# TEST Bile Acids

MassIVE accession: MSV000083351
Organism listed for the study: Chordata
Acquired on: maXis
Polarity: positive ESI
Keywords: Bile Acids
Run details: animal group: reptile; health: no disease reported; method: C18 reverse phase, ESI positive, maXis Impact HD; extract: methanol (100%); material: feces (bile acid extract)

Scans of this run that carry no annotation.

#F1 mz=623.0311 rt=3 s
m/z  abundance
289.9426  5
331.9528  9
351.9587  6
353.9560  4
373.9662  4
393.9704  18
413.9777  11
415.9727  12
455.9865  17
457.9846  5
475.9936  19
477.9889  32
540.0063  84
541.0070  11
558.0170  28
623.0319  100

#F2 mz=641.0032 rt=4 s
m/z  abundance
562.0090  8
602.0213  100
603.0331  18

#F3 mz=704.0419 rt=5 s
m/z  abundance
453.7742  5
602.0197  23
622.0173  7
644.0112  100
645.0120  16
685.9879  5

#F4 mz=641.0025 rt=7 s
m/z  abundance
270.1437  9
539.9993  14
602.0278  100
603.0268  14

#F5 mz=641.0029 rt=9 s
m/z  abundance
290.4847  13
518.0164  11
602.0222  100
603.0229  20

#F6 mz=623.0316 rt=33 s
m/z  abundance
289.9441  6
331.9539  8
351.9594  7
353.9550  4
393.9704  15
395.9674  4
413.9766  11
415.9721  11
455.9878  14
457.9839  5
475.9929  19
477.9894  32
478.9917  5
540.0058  89
541.0092  11
558.0160  30
623.0318  100

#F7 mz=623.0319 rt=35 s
m/z  abundance
289.9438  5
291.9368  4
331.9528  9
351.9607  7
353.9559  4
393.9704  20
413.9768  12
415.9722  14
455.9876  18
457.9821  4
475.9937  19
477.9882  35
540.0059  90
541.0086  11
558.0176  30
623.0315  100

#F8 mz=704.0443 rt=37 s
m/z  abundance
582.0125  5
602.0339  17
644.0081  100
645.0137  12

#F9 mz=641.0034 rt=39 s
m/z  abundance
298.0881  12
602.0169  100
603.0314  14
604.0299  20

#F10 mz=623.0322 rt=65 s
m/z  abundance
289.9427  5
329.9583  4
331.9542  12
351.9605  7
353.9545  4
391.9749  4
393.9708  18
413.9773  13
415.9720  12
455.9868  15
457.9886  4
475.9939  18
477.9895  34
478.9910  4
540.0058  85
541.0088  9
558.0174  29
623.0317  100

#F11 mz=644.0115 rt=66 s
m/z  abundance
439.0048  6
582.0135  6
602.0163  22
603.0143  8
622.0046  6
639.9714  6
644.0110  100

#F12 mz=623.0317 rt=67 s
m/z  abundance
289.9440  5
331.9542  12
351.9608  8
393.9713  20
413.9780  12
415.9713  13
455.9883  17
457.9830  5
475.9939  21
477.9905  37
478.9867  5
540.0062  96
541.0101  11
558.0172  31
623.0333  100

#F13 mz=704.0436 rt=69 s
m/z  abundance
379.9598  5
540.0188  5
602.0248  18
623.7733  5
644.0065  100
645.0142  12
677.9869  6
685.9745  7

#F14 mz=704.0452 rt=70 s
m/z  abundance
446.9503  5
602.0379  21
644.0098  100
645.0218  8
646.0002  5

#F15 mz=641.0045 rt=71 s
m/z  abundance
457.9773  12
602.0238  100
603.0255  17
640.9973  29

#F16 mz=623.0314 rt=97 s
m/z  abundance
289.9432  7
291.9382  4
331.9547  10
351.9598  8
353.9558  4
373.9643  4
393.9710  21
413.9773  13
415.9728  14
455.9878  18
457.9832  6
475.9944  20
477.9896  38
478.9856  4
540.0055  100
541.0074  13
558.0172  32
623.0317  95

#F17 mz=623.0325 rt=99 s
m/z  abundance
289.9434  4
290.9246  4
331.9534  9
351.9600  8
373.9636  5
393.9707  18
395.9678  4
413.9764  12
415.9727  14
455.9865  15
457.9858  5
475.9932  19
477.9901  32
478.9856  4
540.0061  88
541.0079  10
558.0159  26
559.0210  4
623.0328  100

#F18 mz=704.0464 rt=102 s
m/z  abundance
290.0021  5
354.9161  5
582.0190  5
602.0174  19
603.0343  6
622.0239  8
644.0095  100
645.0169  11
646.0202  5
685.9637  6

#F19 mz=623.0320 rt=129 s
m/z  abundance
287.9468  4
289.9436  5
331.9533  11
351.9628  5
353.9563  4
393.9699  22
395.9662  4
413.9763  15
415.9734  12
455.9864  19
457.9837  5
475.9933  20
477.9886  35
540.0061  93
541.0094  12
558.0157  29
559.0221  4
623.0318  100

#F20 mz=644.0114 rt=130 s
m/z  abundance
233.9717  5
270.0112  5
282.0222  5
329.9504  5
455.9840  5
602.0224  39
603.0262  8
644.0096  100

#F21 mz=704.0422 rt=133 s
m/z  abundance
420.8000  4
451.0949  4
582.0199  9
602.0203  22
644.0112  100
645.0165  16

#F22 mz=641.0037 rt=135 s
m/z  abundance
273.0118  9
511.8461  10
582.0200  11
602.0206  100
603.0197  12
637.9863  11

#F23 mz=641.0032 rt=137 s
m/z  abundance
518.0000  9
582.0027  12
602.0281  100
603.0204  28
622.0239  10
631.5198  8
641.0024  9

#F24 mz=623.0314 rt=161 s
m/z  abundance
269.9370  3
287.9499  4
289.9437  6
331.9547  10
351.9591  7
353.9543  4
393.9697  18
413.9771  10
415.9714  13
455.9883  14
457.9839  6
475.9937  18
477.9904  30
478.9873  5
540.0065  82
541.0092  11
558.0177  28
623.0326  100

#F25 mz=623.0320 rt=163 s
m/z  abundance
289.9431  5
331.9526  10
333.9497  4
351.9604  7
353.9555  5
393.9713  19
395.9646  4
413.9756  13
415.9721  13
455.9859  16
457.9821  6
475.9946  16
477.9896  34
478.9900  5
540.0067  88
541.0071  12
558.0170  27
623.0317  100

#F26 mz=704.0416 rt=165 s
m/z  abundance
123.0422  6
602.0182  21
603.0181  6
622.0146  7
633.7382  5
644.0120  100
645.0165  19
685.9895  6

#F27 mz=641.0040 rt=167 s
m/z  abundance
311.3018  8
408.9068  8
455.9780  7
540.0007  18
582.0217  9
583.1979  8
602.0228  100
603.0244  6

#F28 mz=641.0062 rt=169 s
m/z  abundance
163.1055  9
464.9747  9
506.0470  9
538.0349  10
582.0211  11
602.0220  100
603.0267  14
617.9600  10
631.4788  9
641.0031  13

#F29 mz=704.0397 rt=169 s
m/z  abundance
253.1366  5
582.0132  10
602.0239  7
622.0428  8
644.0118  100
645.0143  15
649.0294  5
685.9730  5

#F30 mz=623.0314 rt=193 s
m/z  abundance
289.9435  7
329.9558  4
331.9541  13
333.9482  4
351.9600  8
353.9545  4
393.9702  20
413.9770  14
415.9737  13
455.9872  20
457.9840  6
475.9922  22
477.9895  34
540.0063  99
541.0069  11
558.0165  32
623.0322  100

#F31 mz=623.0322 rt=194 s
m/z  abundance
269.9355  4
289.9442  5
291.9390  4
331.9535  11
351.9615  9
353.9557  5
393.9715  22
413.9771  16
415.9734  12
455.9878  19
457.9840  6
475.9949  21
477.9895  38
540.0063  96
541.0082  11
558.0162  30
559.0187  5
623.0324  100

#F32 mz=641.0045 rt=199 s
m/z  abundance
114.0672  17
602.0195  100
603.0500  13
622.0410  20
638.2300  13

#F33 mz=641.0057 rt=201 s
m/z  abundance
248.0836  16
259.1552  19
262.1359  16
517.8939  16
540.0019  26
550.4991  17
552.2120  17
582.0117  19
602.0190  100
603.0233  34
603.0654  20

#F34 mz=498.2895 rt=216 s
m/z  abundance
126.0204  9
143.0919  8
171.1171  18
173.1299  7
185.1346  11
199.1451  5
211.1541  10
213.1283  25
215.1435  11
225.1576  5
227.1428  16
229.1201  7
229.1648  5
239.1418  20
241.1502  6
251.1799  12
257.1541  7
267.1745  7
277.1944  30
279.1702  7
279.2090  21
297.2203  7
303.2099  13
304.2217  5
311.2398  7
321.2189  100
322.2241  30
323.2397  10
339.2303  49
340.2340  13
357.2377  9
446.2420  18
448.2519  9
464.2452  8
482.2622  5
483.2639  6

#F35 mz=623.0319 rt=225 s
m/z  abundance
269.9362  4
287.9487  4
289.9431  8
331.9529  12
333.9502  4
351.9605  8
353.9548  4
393.9698  20
395.9666  4
413.9753  12
415.9721  15
455.9868  21
457.9840  7
475.9928  22
477.9893  35
478.9865  4
540.0063  99
541.0079  10
558.0156  33
559.0210  4
623.0322  100

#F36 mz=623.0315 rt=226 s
m/z  abundance
289.9417  7
290.9280  4
331.9524  11
351.9585  11
353.9560  5
373.9608  5
393.9693  22
413.9765  14
415.9721  13
455.9881  22
457.9824  8
475.9930  22
477.9887  40
478.9892  5
540.0056  100
541.0080  11
558.0156  34
559.0215  4
623.0311  97

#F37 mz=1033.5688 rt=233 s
m/z  abundance
126.0221  7
323.2365  11
341.2471  9
448.2510  29
449.2548  8
460.2518  5
466.2620  66
467.2657  18
468.2638  4
478.2618  100
479.2652  27
480.2658  8
484.2726  49
485.2752  16
486.2726  4
496.2724  31
497.2742  8
502.2830  65
503.2850  17
504.2853  6
514.2834  20
515.2878  5
532.2940  10
1033.5708  4

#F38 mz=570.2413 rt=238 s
m/z  abundance
104.1080  4
148.0023  2
184.0733  19
199.9972  2
347.2526  2
412.2137  2
455.3087  2
456.3078  2
473.3207  5
474.3235  3
491.3342  4
500.2452  5
516.2062  2
518.2506  3
524.2307  2
534.2165  2
536.2603  3
552.2290  13
553.2483  4
556.2157  2
568.3373  3
570.2406  100

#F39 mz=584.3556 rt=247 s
m/z  abundance
104.1065  8
184.0742  100
213.1328  6
258.1032  4
263.1336  4
337.1747  4
396.2641  4
412.2061  4
416.2745  6
442.2569  13
527.1929  4
534.3135  5
558.0184  11
558.2460  4

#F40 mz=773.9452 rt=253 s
m/z  abundance
337.2513  18
338.2550  5
462.2658  100
463.2687  28
464.2673  7
480.2762  57
481.2802  21
482.2773  5
498.2874  26
499.2901  7
516.2950  7
